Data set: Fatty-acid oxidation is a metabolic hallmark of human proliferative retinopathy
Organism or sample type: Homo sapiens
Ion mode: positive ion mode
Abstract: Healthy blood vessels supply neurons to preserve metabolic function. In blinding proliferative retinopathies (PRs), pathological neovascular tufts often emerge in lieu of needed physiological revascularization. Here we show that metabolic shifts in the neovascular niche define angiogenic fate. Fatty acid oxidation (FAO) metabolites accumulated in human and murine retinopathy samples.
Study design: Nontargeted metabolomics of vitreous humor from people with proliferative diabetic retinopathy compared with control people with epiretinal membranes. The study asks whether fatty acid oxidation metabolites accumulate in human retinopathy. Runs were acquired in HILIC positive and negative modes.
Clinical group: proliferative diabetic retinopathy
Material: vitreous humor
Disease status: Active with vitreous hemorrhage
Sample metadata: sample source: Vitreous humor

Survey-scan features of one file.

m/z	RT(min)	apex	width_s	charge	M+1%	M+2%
218.100	6.84	2.7e6	4	1	9	-
74.096	6.86	8.6e6	3	-	-	-
114.066	6.88	7.5e6	7	-	-	-
136.076	6.88	2.2e6	2	1	10	-
136.048	6.88	2.0e6	2	1	4	-
226.045	6.89	3.6e6	3	-	-	-
74.096	6.90	1.0e7	2	-	-	-
165.055	6.90	4.0e6	3	1	9	-
101.071	6.90	1.9e6	3	-	-	-
182.081	6.91	1.0e7	4	1	10	1
74.071	6.91	2.3e6	3	1	2	-
74.096	6.96	1.1e7	2	-	-	-
74.096	6.98	1.1e7	3	1	0	-
101.071	6.99	2.1e6	12	-	-	-
74.096	7.04	1.1e7	2	-	-	-
74.096	7.05	1.0e7	2	-	-	-
132.102	7.05	3.4e6	2	-	-	-
198.185	7.05	2.9e6	21	-	-	-
74.096	7.06	1.0e7	6	-	-	-
114.066	7.06	3.9e6	9	-	-	-
132.102	7.08	2.1e7	5	1	0	-
86.096	7.09	1.0e7	4	1	5	-
176.066	7.09	5.4e6	5	1	6	-
158.027	7.09	2.0e6	7	-	-	-
150.058	7.12	3.2e6	2	-	-	-
74.096	7.15	1.1e7	4	-	-	-
150.058	7.15	5.3e6	2	1	5	4
194.022	7.16	2.1e6	3	1	5	4
192.159	7.18	1.4e7	4	1	0	1
86.096	7.19	3.1e6	3	-	-	-
150.058	7.19	3.8e6	3	-	-	-
114.066	7.19	2.9e6	8	-	-	-
128.082	7.19	2.9e6	2	1	5	-
74.096	7.20	1.2e7	3	-	-	-
158.027	7.21	2.0e6	3	-	-	-
74.096	7.22	2.2e7	3	1	4	-
132.102	7.22	1.1e7	3	1	7	-
86.096	7.22	6.3e6	3	1	5	-
176.066	7.22	3.4e6	5	1	7	-
128.082	7.22	3.0e6	3	1	4	-
214.089	7.24	1.2e7	38	1	0	-
86.096	7.24	6.2e6	4	1	5	-
158.027	7.24	2.3e6	6	-	-	-
74.096	7.26	2.1e7	3	1	0	-
198.185	7.26	2.8e6	8	-	-	-
74.096	7.27	1.7e7	4	1	0	-
226.951	7.29	4.4e6	3	-	-	-
198.185	7.31	2.6e6	10	-	-	-
90.977	7.33	4.7e7	2	-	-	-
226.951	7.36	2.7e8	5	1	4	1
158.964	7.36	1.0e8	4	1	2	1
90.977	7.36	7.5e7	3	1	1	-
294.939	7.36	1.1e7	5	1	4	2
702.863	7.36	9.8e6	4	1	12	4
770.850	7.36	7.2e6	4	1	17	5
430.913	7.37	4.7e7	5	1	6	2
362.926	7.37	4.4e7	5	1	6	2
498.901	7.37	2.3e7	5	1	8	3
566.888	7.37	1.5e7	5	1	9	3
634.876	7.37	1.2e7	4	1	10	4
90.977	7.38	7.1e7	2	1	1	-
158.964	7.39	8.6e7	3	-	-	-
90.977	7.39	6.7e7	3	-	-	-
269.126	7.40	3.4e6	2	-	-	-
214.089	7.41	1.0e7	3	-	-	-
90.977	7.43	2.8e7	3	-	-	-
74.096	7.43	6.1e6	4	1	5	-
269.126	7.43	4.6e6	2	1	13	1
214.089	7.44	9.8e6	2	-	-	-
74.096	7.45	6.6e6	3	1	4	-
74.096	7.46	6.6e6	2	1	4	-
118.086	7.47	2.5e6	2	-	-	-
72.081	7.47	2.3e6	2	-	-	-
165.113	7.47	1.9e6	7	1	8	-
74.096	7.48	6.8e6	8	-	-	-
88.076	7.48	3.2e6	3	1	4	-
72.081	7.49	8.4e6	2	1	6	-
298.025	7.50	5.5e6	6	1	7	1
126.136	7.50	3.1e6	2	-	-	-
72.081	7.51	1.6e7	2	1	3	-
162.050	7.51	1.3e7	5	1	5	-
80.131	7.51	3.8e6	2	1	8	-
369.098	7.51	3.8e6	4	1	10	-
118.086	7.52	2.0e7	4	1	0	-
286.201	7.52	3.1e6	4	1	13	-
72.081	7.53	1.8e7	3	1	5	-
377.148	7.53	1.9e6	4	1	11	-
118.086	7.53	1.9e7	5	1	0	-
126.136	7.53	9.7e6	4	1	5	1
170.100	7.53	4.0e6	5	1	4	1
158.027	7.53	2.3e6	5	-	-	-
72.081	7.54	1.7e7	3	1	5	-
80.131	7.54	6.2e6	4	1	5	-
198.185	7.55	2.9e6	22	-	-	-
74.096	7.60	5.9e6	3	-	-	-
165.113	7.60	2.0e6	9	-	-	-
74.096	7.61	5.9e6	2	-	-	-
359.196	7.62	2.0e6	4	1	20	2
122.924	7.69	1.7e7	5	-	-	-
120.065	7.69	3.1e6	5	-	-	-
